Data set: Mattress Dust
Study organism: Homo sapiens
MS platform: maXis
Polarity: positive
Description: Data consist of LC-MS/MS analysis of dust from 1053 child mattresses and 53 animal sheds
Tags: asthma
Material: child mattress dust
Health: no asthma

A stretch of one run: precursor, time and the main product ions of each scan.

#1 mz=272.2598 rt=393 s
MZ: [104.0703, 272.2589]
intensity: [11, 100]

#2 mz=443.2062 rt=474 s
MZ: [142.9379, 443.2045]
intensity: [21, 100]

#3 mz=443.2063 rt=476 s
MZ: [142.9386, 363.2475, 443.2073]
intensity: [21, 5, 100]

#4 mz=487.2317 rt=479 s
MZ: [133.0863, 142.9388, 313.2702, 367.2872, 383.1620, 401.1614, 407.2738, 419.1755, 420.1835, 437.1845, 487.2309]
intensity: [6, 8, 6, 13, 9, 10, 5, 19, 6, 11, 100]

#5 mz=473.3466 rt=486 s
MZ: [113.9679, 115.9651, 117.9579, 139.9996, 143.0018, 156.0022, 269.1477, 471.3242, 473.3449]
intensity: [6, 9, 4, 5, 6, 5, 6, 7, 100]

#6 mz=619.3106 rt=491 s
MZ: [499.3593, 619.3096]
intensity: [12, 100]

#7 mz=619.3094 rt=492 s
MZ: [142.9393, 499.3596, 500.3630, 539.3528, 619.3099]
intensity: [2, 6, 3, 4, 100]

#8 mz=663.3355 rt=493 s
MZ: [543.3853, 544.3849, 663.3357]
intensity: [4, 2, 100]

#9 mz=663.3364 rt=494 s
MZ: [543.3884, 544.3902, 563.4040, 663.3370]
intensity: [6, 3, 1, 100]

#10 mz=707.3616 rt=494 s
MZ: [228.2083, 587.4089, 605.4198, 606.4308, 607.4279, 707.3614]
intensity: [2, 6, 4, 3, 4, 100]

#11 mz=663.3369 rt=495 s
MZ: [133.0844, 543.3891, 544.3943, 561.3925, 663.3365]
intensity: [2, 7, 2, 2, 100]

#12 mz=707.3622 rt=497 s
MZ: [587.4127, 605.4162, 606.4205, 607.4254, 707.3610]
intensity: [3, 2, 2, 3, 100]

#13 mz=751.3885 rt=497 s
MZ: [133.0876, 649.4546, 650.4550, 651.4559, 652.4482, 751.3884]
intensity: [4, 5, 7, 4, 3, 100]

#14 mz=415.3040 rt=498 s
MZ: [132.1006, 310.3062, 311.3124, 415.3037]
intensity: [10, 11, 5, 100]

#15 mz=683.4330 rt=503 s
MZ: [605.4197, 683.4346]
intensity: [5, 100]

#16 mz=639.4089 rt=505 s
MZ: [553.3052, 639.4077]
intensity: [4, 100]

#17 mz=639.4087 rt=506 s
MZ: [553.2982, 639.4095]
intensity: [2, 100]

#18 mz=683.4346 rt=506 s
MZ: [683.4347]
intensity: [100]

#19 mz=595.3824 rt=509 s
MZ: [243.1262, 595.3811]
intensity: [2, 100]

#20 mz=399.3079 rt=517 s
MZ: [283.2620, 296.2986, 309.2768, 310.3090, 340.3598, 397.2881, 399.3065]
intensity: [5, 6, 11, 9, 4, 7, 100]

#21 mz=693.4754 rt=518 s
MZ: [693.4756]
intensity: [100]

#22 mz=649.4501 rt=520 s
MZ: [133.0861, 649.4503]
intensity: [1, 100]

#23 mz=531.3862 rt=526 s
MZ: [529.3752, 531.3878]
intensity: [3, 100]

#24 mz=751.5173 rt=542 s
MZ: [751.5193]
intensity: [100]

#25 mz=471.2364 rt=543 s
MZ: [142.9378, 195.1213, 391.2766, 471.2356]
intensity: [17, 5, 7, 100]

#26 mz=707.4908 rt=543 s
MZ: [707.4901]
intensity: [100]

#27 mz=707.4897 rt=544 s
MZ: [707.4907]
intensity: [100]

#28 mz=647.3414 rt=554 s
MZ: [133.0860, 283.2639, 527.3942, 647.3405]
intensity: [3, 4, 9, 100]

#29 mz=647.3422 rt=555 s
MZ: [527.3921, 647.3434]
intensity: [5, 100]

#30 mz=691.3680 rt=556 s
MZ: [571.4246, 591.4331, 691.3679]
intensity: [4, 6, 100]

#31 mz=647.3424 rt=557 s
MZ: [527.4033, 647.3413]
intensity: [4, 100]

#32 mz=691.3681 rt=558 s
MZ: [571.4212, 591.4326, 691.3691]
intensity: [5, 3, 100]

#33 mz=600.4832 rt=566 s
MZ: [215.1286, 216.1320, 311.2949, 312.2996, 313.3022, 600.4816]
intensity: [74, 14, 100, 27, 4, 24]

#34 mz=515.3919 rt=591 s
MZ: [515.3907]
intensity: [100]

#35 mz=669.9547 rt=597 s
MZ: [122.0622, 133.0842, 144.0766, 166.0896, 177.1151, 221.1334, 421.2507]
intensity: [37, 100, 56, 94, 71, 47, 39]

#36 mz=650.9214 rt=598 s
MZ: [133.0850, 166.0883, 177.1125, 647.4687, 648.4708, 650.9199]
intensity: [10, 13, 10, 25, 24, 100]

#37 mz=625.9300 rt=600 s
MZ: [133.0852, 144.0761, 166.0914, 177.1109, 210.1145, 283.2632, 311.2936, 333.1909, 377.2088, 595.3358]
intensity: [70, 100, 58, 65, 38, 37, 26, 39, 31, 25]

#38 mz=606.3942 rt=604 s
MZ: [144.0771, 603.4431, 604.4466, 606.3943]
intensity: [3, 100, 93, 14]

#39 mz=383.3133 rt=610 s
MZ: [212.2365, 338.3760, 350.3795, 368.3903, 383.3122]
intensity: [14, 4, 4, 10, 100]

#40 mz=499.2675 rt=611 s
MZ: [142.9374, 177.1134, 375.2841, 419.3117, 420.3065, 499.2682]
intensity: [17, 2, 2, 3, 2, 100]

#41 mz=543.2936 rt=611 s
MZ: [142.9382, 423.3414, 463.3366, 540.3560, 541.3641, 543.2932]
intensity: [4, 6, 3, 3, 2, 100]

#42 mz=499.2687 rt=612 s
MZ: [142.9382, 144.9357, 419.3118, 496.8320, 499.2668]
intensity: [14, 4, 11, 6, 100]

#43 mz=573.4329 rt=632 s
MZ: [573.4330]
intensity: [100]

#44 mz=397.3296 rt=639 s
MZ: [364.3893, 382.4008, 397.3282]
intensity: [5, 12, 100]

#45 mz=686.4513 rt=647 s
MZ: [133.0903, 144.0762, 177.1108, 221.1414, 333.1865, 377.2066, 421.2424, 686.4476]
intensity: [8, 12, 6, 6, 6, 5, 5, 100]

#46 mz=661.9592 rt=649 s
MZ: [133.0854, 144.0783, 166.0889, 177.1118, 188.1021, 210.1172, 221.1395, 377.2164, 659.4714]
intensity: [94, 41, 40, 100, 35, 60, 38, 46, 40]

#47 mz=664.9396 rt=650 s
MZ: [133.0849, 144.0793, 166.0892, 177.1166, 210.1186, 333.1895, 664.9386]
intensity: [8, 7, 12, 6, 8, 8, 100]

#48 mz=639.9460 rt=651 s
MZ: [133.0879, 144.0781, 166.0902, 177.1112, 188.1021, 221.1383, 421.2413]
intensity: [93, 57, 45, 100, 66, 50, 36]

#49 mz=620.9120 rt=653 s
MZ: [133.0861, 144.0769, 166.0868, 177.1149, 333.1940, 620.9103]
intensity: [5, 10, 7, 5, 6, 100]

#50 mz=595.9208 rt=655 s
MZ: [102.0663, 133.0843, 144.0757, 177.1117, 188.1050, 333.1796, 377.2138, 435.2216, 455.3351]
intensity: [37, 91, 36, 100, 58, 36, 37, 29, 33]

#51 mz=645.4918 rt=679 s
MZ: [645.4911]
intensity: [100]

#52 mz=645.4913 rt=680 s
MZ: [643.4779, 645.4924]
intensity: [4, 100]
